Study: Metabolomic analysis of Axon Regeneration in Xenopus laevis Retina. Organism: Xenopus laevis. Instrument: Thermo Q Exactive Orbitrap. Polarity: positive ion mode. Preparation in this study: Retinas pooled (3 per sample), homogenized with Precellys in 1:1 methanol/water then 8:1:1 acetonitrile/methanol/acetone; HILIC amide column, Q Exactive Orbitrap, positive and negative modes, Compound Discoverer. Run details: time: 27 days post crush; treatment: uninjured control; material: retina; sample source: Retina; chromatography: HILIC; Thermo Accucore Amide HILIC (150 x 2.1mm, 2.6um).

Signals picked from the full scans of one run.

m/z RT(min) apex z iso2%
394.3221 3.07 5.5e5 - -
336.2360 3.07 5.5e5 - -
390.3353 3.07 5.4e5 - -
525.2863 3.07 5.4e5 - -
556.4400 3.07 5.4e5 - -
468.3879 3.07 5.3e5 - -
562.4147 3.07 5.2e5 - -
669.4159 3.07 5.1e5 - -
286.2728 3.07 5.1e5 - -
526.4296 3.07 5.1e5 - -
389.2493 3.07 5.0e5 - -
498.3980 3.07 5.0e5 - -
159.1124 3.07 4.9e5 - -
635.3643 3.07 4.9e5 - -
570.4552 3.07 4.8e5 - -
114.0662 3.07 4.8e5 - -
696.4351 3.07 4.7e5 - -
204.1741 3.07 4.6e5 - -
240.2678 3.07 4.5e5 - -
454.3724 3.07 4.5e5 - -
416.2839 3.07 4.4e5 - -
872.5380 3.07 4.3e5 - -
378.2415 3.07 4.2e5 - -
178.1584 3.07 4.2e5 - -
207.0983 3.07 4.2e5 - -
212.2002 3.07 4.1e5 - -
90.0917 3.07 4.0e5 - -
188.1639 3.07 4.0e5 - -
614.4814 3.07 4.0e5 - -
529.2696 3.07 3.9e5 - -
372.2578 3.07 3.8e5 - -
740.4612 3.07 3.8e5 - -
656.3922 3.07 3.7e5 - -
786.4739 3.07 3.7e5 - -
403.1918 3.07 3.6e5 - -
102.0915 3.12 2.4e6 - -
79.9901 3.12 1.1e6 - -
196.2053 3.12 3.4e5 - -
758.5671 3.15 2.8e5 - -
348.2092 3.17 1.6e6 - -
760.5829 3.24 6.4e5 1 -
732.5515 3.24 5.2e5 1 -
734.5670 3.24 3.7e5 1 -
87.0920 3.31 6.1e5 - -
346.3092 3.34 3.1e6 1 -
318.2910 3.34 3.1e6 1 34
257.3022 3.34 3.0e6 1 -
102.0915 3.34 2.8e6 1 -
137.0454 3.34 2.6e6 1 -
272.1846 3.34 2.4e6 1 -
141.1382 3.34 1.9e6 1 -
217.1039 3.34 1.8e6 - -
277.1131 3.34 1.8e6 1 -
314.3041 3.34 1.7e6 1 -
228.2679 3.34 1.7e6 1 -
804.5511 3.34 1.5e6 1 -
758.5671 3.34 1.4e6 1 -
285.2891 3.34 1.3e6 1 -
125.1071 3.34 1.3e6 - -
368.4238 3.34 1.3e6 1 -
144.9817 3.34 1.3e6 - -
313.3201 3.34 1.3e6 1 -
261.1299 3.34 1.2e6 - -
318.2780 3.34 1.2e6 1 -
271.2734 3.34 1.2e6 1 -
273.1662 3.34 1.2e6 - -
348.3248 3.34 1.2e6 1 -
832.5826 3.34 1.2e6 1 -
299.3047 3.34 1.1e6 1 -
88.1124 3.34 1.1e6 - -
228.2315 3.34 1.1e6 1 -
344.2266 3.34 1.1e6 - -
878.5664 3.34 1.1e6 1 -
296.2937 3.34 1.1e6 1 -
326.3769 3.34 1.0e6 1 -
139.1226 3.34 1.0e6 - -
312.2885 3.34 1.0e6 1 -
780.5513 3.34 1.0e6 1 -
316.2108 3.34 9.9e5 1 -
312.3612 3.34 9.8e5 - -
270.2782 3.34 9.8e5 - -
195.1486 3.34 9.7e5 1 -
337.2393 3.34 9.4e5 - -
305.1559 3.34 9.3e5 - -
242.2834 3.34 9.3e5 1 -
337.1451 3.34 9.2e5 - -
324.1500 3.34 9.2e5 1 -
118.0862 3.34 8.6e5 - -
130.1588 3.34 8.5e5 - -
371.0909 3.34 8.3e5 1 -
95.0606 3.34 8.1e5 - -
352.1811 3.34 8.0e5 1 -
205.0788 3.34 8.0e5 - -
123.0789 3.34 7.9e5 - -
256.2626 3.34 7.9e5 1 -
256.1745 3.34 7.8e5 - -
782.5673 3.34 7.7e5 1 25
81.0451 3.34 7.5e5 - -
576.4086 3.34 7.3e5 1 -
880.5830 3.34 7.2e5 1 14
